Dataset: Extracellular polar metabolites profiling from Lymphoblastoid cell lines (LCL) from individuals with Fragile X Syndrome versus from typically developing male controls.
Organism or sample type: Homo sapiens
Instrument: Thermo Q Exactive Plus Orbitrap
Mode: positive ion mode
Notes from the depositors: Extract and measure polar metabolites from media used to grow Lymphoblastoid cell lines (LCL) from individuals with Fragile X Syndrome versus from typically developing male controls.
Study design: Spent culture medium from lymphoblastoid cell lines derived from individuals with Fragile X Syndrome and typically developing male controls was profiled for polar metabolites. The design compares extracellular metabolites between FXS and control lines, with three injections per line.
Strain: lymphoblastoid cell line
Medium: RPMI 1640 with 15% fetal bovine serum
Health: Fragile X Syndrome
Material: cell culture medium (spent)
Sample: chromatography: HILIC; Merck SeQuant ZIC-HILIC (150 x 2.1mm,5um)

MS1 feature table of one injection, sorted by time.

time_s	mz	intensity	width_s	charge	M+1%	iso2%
468	292.102	2.7e5	19	-	-	-
468	115.964	1.8e5	60	-	-	-
468	303.118	1.2e5	13	-	-	-
468	354.076	1.2e5	14	-	-	-
468	286.089	9.7e4	10	-	-	-
468	392.120	9.2e4	9	-	-	-
468	248.137	8.9e4	9	-	-	-
468	346.124	5.5e4	10	-	-	-
468	160.983	5.2e4	10	-	-	-
468	88.073	4.5e4	16	-	-	-
468	172.071	4.2e4	7	-	-	-
468	201.087	4.2e4	14	-	-	-
468	129.139	3.4e4	16	-	-	-
469	158.986	3.6e5	34	-	-	-
469	146.081	3.2e5	19	-	-	-
469	187.108	3.0e5	13	1	19	-
469	205.118	2.5e5	10	-	-	-
469	128.953	1.5e5	27	-	-	-
469	191.102	1.1e5	9	-	-	-
469	198.017	8.7e4	20	-	-	-
469	190.144	6.0e4	10	-	-	-
469	161.092	5.5e4	7	-	-	-
469	112.040	3.4e4	26	-	-	-
471	139.988	4.1e5	29	-	-	-
471	307.026	3.4e5	13	-	-	-
471	405.189	3.1e5	14	-	-	-
471	162.076	2.6e5	20	-	-	-
471	351.158	2.6e5	12	-	-	-
471	227.100	1.3e5	12	-	-	-
471	164.029	1.3e5	14	-	-	-
471	951.264	1.1e5	16	-	-	-
471	117.960	9.3e4	20	-	-	-
471	406.131	8.1e4	14	-	-	-
471	211.962	5.5e4	6	-	-	-
472	244.079	2.2e5	11	-	-	-
472	950.931	1.9e5	14	-	-	-
472	216.007	1.1e5	13	-	-	-
472	157.170	7.3e4	17	-	-	-
472	316.100	7.3e4	7	-	-	-
472	157.994	6.0e4	12	-	-	-
472	144.993	4.6e4	6	-	-	-
472	236.149	3.7e4	26	-	-	-
474	196.064	3.8e5	13	-	-	-
474	214.012	2.9e5	11	-	-	-
474	179.037	1.9e5	11	-	-	-
474	165.051	1.7e5	20	-	-	-
474	950.484	1.5e5	11	3	191	-
474	180.086	1.5e5	29	-	-	-
474	281.030	1.3e5	20	-	-	-
474	294.118	1.3e5	11	-	-	-
474	251.017	1.2e5	6	-	-	-
474	383.115	1.1e5	14	-	-	-
474	221.063	9.5e4	13	-	-	-
474	306.029	8.6e4	14	-	-	-
474	415.210	8.5e4	12	-	-	-
474	406.079	7.8e4	17	-	-	-
475	407.075	3.7e5	17	-	-	-
475	273.108	2.4e5	14	-	-	-
475	951.042	2.0e5	17	-	-	-
475	141.983	1.7e5	29	-	-	-
475	188.066	1.6e5	14	-	-	-
475	261.120	1.3e5	14	-	-	-
475	602.189	1.1e5	17	-	-	-
475	495.075	1.1e5	17	-	-	-
475	307.100	9.9e4	21	-	-	-
475	204.066	6.7e4	9	-	-	-
475	251.123	6.5e4	6	-	-	-
475	215.139	5.8e4	16	-	-	-
475	124.076	5.4e4	60	-	-	-
475	260.071	5.4e4	9	-	-	-
475	382.151	5.0e4	12	-	-	-
477	132.070	3.5e5	10	-	-	-
477	469.078	1.7e5	19	-	-	-
477	216.066	1.5e5	19	-	-	-
477	413.083	1.5e5	14	-	-	-
477	193.095	1.2e5	19	-	-	-
477	263.017	9.2e4	6	-	-	-
477	218.046	9.2e4	11	-	-	-
477	179.118	8.8e4	19	-	-	-
477	85.029	7.1e4	13	-	-	-
477	190.050	6.4e4	23	-	-	-
478	140.068	2.3e5	33	-	-	-
478	96.056	2.2e5	10	-	-	-
478	291.118	1.5e5	11	-	-	-
478	142.134	1.4e5	47	-	-	-
478	171.087	1.0e5	13	-	-	-
478	146.092	9.0e4	23	-	-	-
478	259.140	7.1e4	11	-	-	-
478	329.025	6.8e4	6	-	-	-
480	140.986	2.8e5	31	-	-	-
480	950.707	2.2e5	6	-	-	-
480	154.047	2.2e5	11	-	-	-
480	335.094	1.3e5	14	-	-	-
480	320.114	9.5e4	11	-	-	-
480	139.018	8.6e4	20	-	-	-
480	393.105	7.6e4	16	-	-	-
480	236.081	6.8e4	13	-	-	-
481	319.038	4.2e5	17	-	-	-
481	170.032	3.8e5	20	-	-	-
481	341.024	1.5e5	13	-	-	-
481	176.029	1.3e5	13	-	-	-
482	164.092	2.8e5	14	-	-	-
482	745.845	2.0e5	9	-	-	-
482	270.038	1.9e5	14	-	-	-
482	353.184	1.3e5	10	-	-	-
482	117.102	8.7e4	82	-	-	-
484	343.054	2.0e5	11	-	-	-
484	951.153	1.7e5	17	-	-	-
484	146.980	1.2e5	21	-	-	-
485	87.079	1.6e5	13	-	-	-
485	446.158	1.5e5	13	-	-	-
485	803.843	1.1e5	20	-	-	-
485	284.079	8.6e4	16	-	-	-
485	365.145	7.0e4	10	-	-	-
487	221.018	3.6e5	11	-	-	-
487	468.140	3.3e5	11	-	-	-
487	389.178	2.0e5	10	-	-	-
487	211.028	1.7e5	17	-	-	-
487	72.056	1.5e5	13	-	-	-
487	277.032	1.4e5	10	-	-	-
487	386.146	1.1e5	14	-	-	-
487	301.044	1.0e5	9	-	-	-
487	124.041	7.8e4	24	-	-	-
488	209.033	3.6e5	21	-	-	-
488	228.027	2.2e5	11	-	-	-
488	198.007	1.8e5	16	-	-	-
488	131.081	1.5e5	10	-	-	-
488	259.106	1.2e5	10	-	-	-
488	491.179	1.1e5	11	-	-	-
488	194.107	1.1e5	11	-	-	-
488	114.128	8.1e4	47	-	-	-
489	184.073	1.8e5	13	-	-	-
491	302.134	3.4e5	14	-	-	-
491	115.050	2.8e5	14	-	-	-
491	229.129	1.6e5	10	-	-	-
491	254.020	1.2e5	11	-	-	-
491	152.022	1.2e5	14	-	-	-
491	124.112	1.1e5	30	-	-	-
491	76.076	7.8e4	31	-	-	-
491	403.425	7.8e4	34	-	-	-
492	348.070	3.5e5	14	-	-	-
492	158.081	3.3e5	39	-	-	-
492	100.076	2.1e5	105	-	-	-
492	253.023	1.8e5	18	-	-	-
494	230.095	2.5e5	14	-	-	-
494	380.047	2.3e5	23	-	-	-
494	217.129	2.2e5	9	-	-	-
494	152.051	1.9e5	20	-	-	-
494	324.116	1.3e5	14	-	-	-
494	360.060	1.3e5	17	-	-	-
494	147.055	1.0e5	14	-	-	-
495	358.065	3.2e5	17	-	-	-
495	130.034	2.8e5	13	-	-	-
495	184.108	2.0e5	13	-	-	-
495	144.065	1.9e5	43	-	-	-
495	107.061	1.7e5	18	-	-	-
495	86.049	1.7e5	13	-	-	-
495	328.010	1.4e5	13	-	-	-
495	138.102	1.3e5	34	-	-	-
495	193.058	1.2e5	23	-	-	-
495	97.055	7.5e4	11	-	-	-
497	244.022	4.1e5	14	-	-	-
497	315.114	3.0e5	18	1	24	-
497	357.107	2.9e5	13	-	-	-
497	200.033	2.7e5	16	-	-	-
497	147.058	2.7e5	7	-	-	-
497	373.042	2.1e5	16	-	-	-
497	269.062	1.8e5	14	-	-	-
497	152.070	1.4e5	19	-	-	-
497	171.080	1.1e5	13	-	-	-
498	169.986	3.6e5	14	-	-	-
498	351.060	2.3e5	16	-	-	-
498	211.107	2.3e5	27	-	-	-
498	225.087	2.0e5	17	-	-	-
498	495.133	1.6e5	13	-	-	-
498	349.992	1.3e5	11	-	-	-
498	350.062	1.3e5	10	-	-	-
498	531.350	7.4e4	152	-	-	-
499	85.042	3.4e5	13	-	-	-
499	255.097	2.2e5	14	-	-	-
499	246.018	2.1e5	10	-	-	-
499	82.066	2.1e5	26	-	-	-
499	315.127	1.9e5	20	-	-	-
499	95.013	1.7e5	11	-	-	-
499	140.070	1.5e5	16	-	-	-
499	372.044	1.4e5	18	-	-	-
499	170.056	1.2e5	21	-	-	-
499	518.042	1.1e5	10	-	-	-
499	210.072	1.1e5	7	-	-	-
499	202.028	1.1e5	16	-	-	-
499	223.119	1.0e5	13	-	-	-
499	119.090	8.7e4	52	-	-	-
501	103.087	3.3e5	17	-	-	-
501	912.726	2.5e5	10	-	-	-
501	111.044	2.0e5	23	-	-	-
501	153.066	2.0e5	21	-	-	-
501	293.145	2.0e5	13	-	-	-
501	337.096	1.8e5	18	-	-	-
501	977.991	1.7e5	13	-	-	-
501	181.097	1.5e5	17	-	-	-
